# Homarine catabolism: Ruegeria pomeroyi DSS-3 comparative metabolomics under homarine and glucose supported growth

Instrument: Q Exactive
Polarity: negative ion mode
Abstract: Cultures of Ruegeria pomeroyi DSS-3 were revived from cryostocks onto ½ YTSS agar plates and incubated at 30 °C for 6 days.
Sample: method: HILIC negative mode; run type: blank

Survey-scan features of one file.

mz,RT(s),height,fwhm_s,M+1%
138.0662,99,1.2e5,14,-
103.0388,99,8.8e4,10,-
221.1180,99,4.2e4,7,-
160.0620,99,3.8e4,16,-
174.0776,99,3.4e4,10,-
105.0446,100,1.8e5,21,-
121.0508,100,1.7e5,13,-
107.0432,100,1.7e5,10,-
136.0506,100,1.6e5,12,-
131.0352,100,1.6e5,7,-
130.0400,100,1.5e5,8,-
148.0506,100,1.4e5,13,-
159.0667,100,1.1e5,8,-
186.0778,100,8.5e4,9,-
197.0814,100,7.7e4,10,-
175.0617,100,7.6e4,14,-
135.0666,100,6.9e4,11,-
146.0714,100,6.7e4,16,-
198.0779,100,5.4e4,16,-
165.0773,100,5.1e4,19,-
172.0620,100,5.1e4,6,-
119.0603,100,4.6e4,19,-
160.0507,100,4.1e4,9,-
133.0396,100,4.1e4,6,-
183.0664,100,3.7e4,5,-
213.0886,100,3.6e4,8,-
145.0510,101,2.2e5,11,-
150.0663,101,1.3e5,11,-
157.0510,101,1.1e5,11,-
113.0757,101,7.6e4,8,-
165.0401,101,6.5e4,12,-
159.0066,101,5.9e4,7,-
173.0459,101,4.5e4,9,-
123.0189,101,4.0e4,28,-
134.0349,101,1.7e5,12,-
242.1759,101,1.2e5,9,-
163.0616,101,1.1e5,12,-
108.0191,101,7.6e4,22,-
165.0186,101,7.1e4,24,-
72.9919,101,4.6e4,41,-
245.0665,101,3.7e4,11,-
329.1240,101,3.6e4,5,-
78.9177,101,3.6e4,4,-
201.1492,101,3.2e4,8,-
183.0039,101,3.2e4,11,-
139.0502,101,3.2e4,8,-
120.0193,101,3.1e4,8,-
124.0505,102,1.4e5,16,-
112.9981,102,1.3e5,28,-
126.9040,102,4.1e4,14,-
171.1018,103,2.5e5,17,17
333.1191,103,1.0e5,8,-
107.0370,103,3.9e4,11,-
250.1448,103,3.3e4,11,-
145.0860,104,6.2e4,8,-
123.0666,104,3.9e4,6,-
94.0286,104,3.9e4,9,-
273.0981,105,6.7e4,10,-
214.9683,105,6.4e4,9,-
126.0298,105,4.0e4,35,-
191.0931,105,3.1e4,8,-
61.0259,106,5.3e4,10,-
108.9951,106,3.8e4,17,-
148.0250,107,1.0e5,8,-
225.0764,107,3.4e4,17,-
207.0116,108,2.7e5,8,17
82.9597,108,3.6e4,13,-
123.8768,108,3.1e4,18,-
123.9221,108,3.1e4,22,-
218.9963,109,5.1e4,11,-
199.0610,109,3.5e4,7,-
217.0419,110,1.0e5,7,-
375.1295,110,6.2e4,10,-
155.0704,110,6.0e4,11,-
175.0175,110,4.3e4,12,-
241.2170,110,3.8e4,10,-
152.0343,110,3.2e4,9,-
115.0751,111,3.4e5,3,-
100.9449,111,1.7e5,11,-
61.0164,111,1.3e5,9,-
68.9945,111,8.6e4,10,-
154.0864,112,9.7e4,45,-
255.0873,112,9.6e4,8,-
187.1334,112,6.1e4,7,-
95.9749,112,3.3e4,6,-
170.0273,112,3.2e4,6,-
196.0101,113,1.4e5,8,-
69.0082,113,8.4e4,14,-
152.0166,113,5.8e4,10,-
296.1421,113,5.8e4,17,-
228.0695,113,4.0e4,23,-
159.0838,114,2.3e5,11,15
118.9030,114,8.5e4,8,-
146.0238,114,6.2e4,15,-
199.0971,114,6.2e4,39,-
206.0463,114,4.6e4,41,-
78.9177,114,4.2e4,30,-
110.0236,114,4.1e4,10,-
211.0971,114,3.5e4,5,-
164.0456,114,3.3e4,9,-
